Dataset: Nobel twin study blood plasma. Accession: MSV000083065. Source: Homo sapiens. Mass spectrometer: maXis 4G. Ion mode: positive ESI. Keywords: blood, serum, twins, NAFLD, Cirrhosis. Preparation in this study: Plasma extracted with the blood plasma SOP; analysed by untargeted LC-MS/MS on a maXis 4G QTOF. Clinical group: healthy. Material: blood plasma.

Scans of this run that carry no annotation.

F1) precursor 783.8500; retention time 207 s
-----
• Mz=129.1015; y=999
• Mz=167.0812; y=194
• Mz=211.1085; y=189
• Mz=213.0871; y=271
• Mz=245.1951; y=218
• Mz=281.0950; y=267
• Mz=455.7477; y=223
• Mz=461.1223; y=209
• Mz=548.7302; y=204
• Mz=587.2596; y=194
• Mz=642.0143; y=238
• Mz=665.4996; y=213
• Mz=753.6326; y=281
• Mz=783.8476; y=548
-----

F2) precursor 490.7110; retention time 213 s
-----
• Mz=110.0699; y=207
• Mz=250.0387; y=213
• Mz=258.9805; y=166
• Mz=291.1251; y=142
• Mz=317.1116; y=142
• Mz=325.1099; y=152
• Mz=332.1044; y=139
• Mz=363.1763; y=159
• Mz=378.1331; y=247
• Mz=421.1374; y=169
• Mz=423.1264; y=159
• Mz=435.1816; y=146
• Mz=472.9081; y=142
• Mz=490.7126; y=999
-----

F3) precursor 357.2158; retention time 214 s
-----
• Mz=123.1178; y=569
• Mz=143.0933; y=461
• Mz=145.0472; y=246
• Mz=163.0808; y=158
• Mz=198.0815; y=184
• Mz=202.1074; y=542
• Mz=216.1264; y=288
• Mz=218.9916; y=181
• Mz=250.1087; y=196
• Mz=250.1542; y=919
• Mz=255.0927; y=165
• Mz=335.0136; y=258
• Mz=354.9125; y=177
• Mz=357.2139; y=999
-----

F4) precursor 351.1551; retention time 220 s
-----
• Mz=128.0601; y=87
• Mz=136.0818; y=85
• Mz=163.0857; y=182
• Mz=188.0958; y=116
• Mz=190.0269; y=81
• Mz=190.0867; y=128
• Mz=191.0926; y=116
• Mz=205.1037; y=196
• Mz=206.0988; y=85
• Mz=207.1178; y=151
• Mz=254.1178; y=91
• Mz=340.7179; y=124
• Mz=349.1476; y=74
• Mz=351.1544; y=999
-----

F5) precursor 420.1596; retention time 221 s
-----
• Mz=110.0707; y=133
• Mz=130.0262; y=96
• Mz=226.1141; y=94
• Mz=239.1179; y=116
• Mz=240.0089; y=110
• Mz=285.6881; y=100
• Mz=299.1383; y=999
• Mz=299.9953; y=100
• Mz=301.1322; y=141
• Mz=306.0624; y=92
• Mz=308.8602; y=92
• Mz=380.0217; y=96
• Mz=384.3085; y=98
• Mz=401.1991; y=104
-----

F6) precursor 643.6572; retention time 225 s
-----
• Mz=129.1011; y=393
• Mz=152.1077; y=249
• Mz=173.0913; y=244
• Mz=173.1297; y=999
• Mz=174.1333; y=388
• Mz=183.1104; y=263
• Mz=201.1284; y=298
• Mz=272.1394; y=259
• Mz=287.9424; y=288
• Mz=322.1942; y=517
• Mz=401.2037; y=318
• Mz=420.4893; y=239
• Mz=577.8107; y=239
• Mz=614.9765; y=452
-----

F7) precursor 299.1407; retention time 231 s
-----
• Mz=161.0741; y=43
• Mz=211.0936; y=75
• Mz=211.1278; y=78
• Mz=212.1304; y=58
• Mz=225.1064; y=102
• Mz=226.0710; y=36
• Mz=239.1151; y=201
• Mz=240.1295; y=70
• Mz=247.0860; y=44
• Mz=271.1465; y=139
• Mz=272.0817; y=49
• Mz=272.1631; y=44
• Mz=297.2452; y=41
• Mz=299.1411; y=999
-----

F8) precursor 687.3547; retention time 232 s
-----
• Mz=86.0959; y=247
• Mz=110.0713; y=336
• Mz=155.0818; y=198
• Mz=204.1087; y=165
• Mz=225.1295; y=168
• Mz=249.1670; y=208
• Mz=327.1460; y=171
• Mz=339.1007; y=165
• Mz=627.3369; y=234
• Mz=669.3207; y=162
• Mz=678.3448; y=191
• Mz=678.8522; y=185
• Mz=685.8471; y=201
• Mz=687.3538; y=999
-----

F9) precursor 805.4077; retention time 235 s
-----
• Mz=84.0440; y=234
• Mz=159.0927; y=521
• Mz=170.0628; y=287
• Mz=183.0626; y=234
• Mz=251.1332; y=239
• Mz=283.1301; y=229
• Mz=316.1254; y=287
• Mz=355.0796; y=378
• Mz=487.2590; y=291
• Mz=490.2939; y=229
• Mz=499.2509; y=253
• Mz=554.8661; y=215
• Mz=709.0612; y=234
• Mz=805.4040; y=999
-----

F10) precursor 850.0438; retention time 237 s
-----
• Mz=116.0724; y=99
• Mz=148.0372; y=112
• Mz=236.9586; y=172
• Mz=264.9721; y=122
• Mz=301.1233; y=119
• Mz=323.0252; y=107
• Mz=370.9565; y=122
• Mz=382.1427; y=101
• Mz=593.5364; y=101
• Mz=642.1957; y=155
• Mz=664.4119; y=117
• Mz=774.1998; y=150
• Mz=808.0032; y=999
• Mz=846.5994; y=104
-----

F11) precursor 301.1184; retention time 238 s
-----
• Mz=165.0296; y=131
• Mz=166.0599; y=143
• Mz=169.0747; y=152
• Mz=186.1218; y=140
• Mz=199.1159; y=205
• Mz=225.0926; y=146
• Mz=227.0691; y=131
• Mz=227.1225; y=300
• Mz=240.0909; y=131
• Mz=255.1151; y=999
• Mz=256.1158; y=140
• Mz=262.0680; y=131
• Mz=299.1409; y=494
• Mz=301.1223; y=788
-----

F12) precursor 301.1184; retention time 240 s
-----
• Mz=161.0736; y=78
• Mz=197.0701; y=90
• Mz=199.1199; y=133
• Mz=210.0924; y=133
• Mz=212.0967; y=81
• Mz=227.0834; y=81
• Mz=227.1150; y=192
• Mz=255.1125; y=999
• Mz=256.1170; y=306
• Mz=283.1096; y=157
• Mz=284.1133; y=105
• Mz=299.1070; y=96
• Mz=299.1423; y=137
• Mz=301.1205; y=721
-----
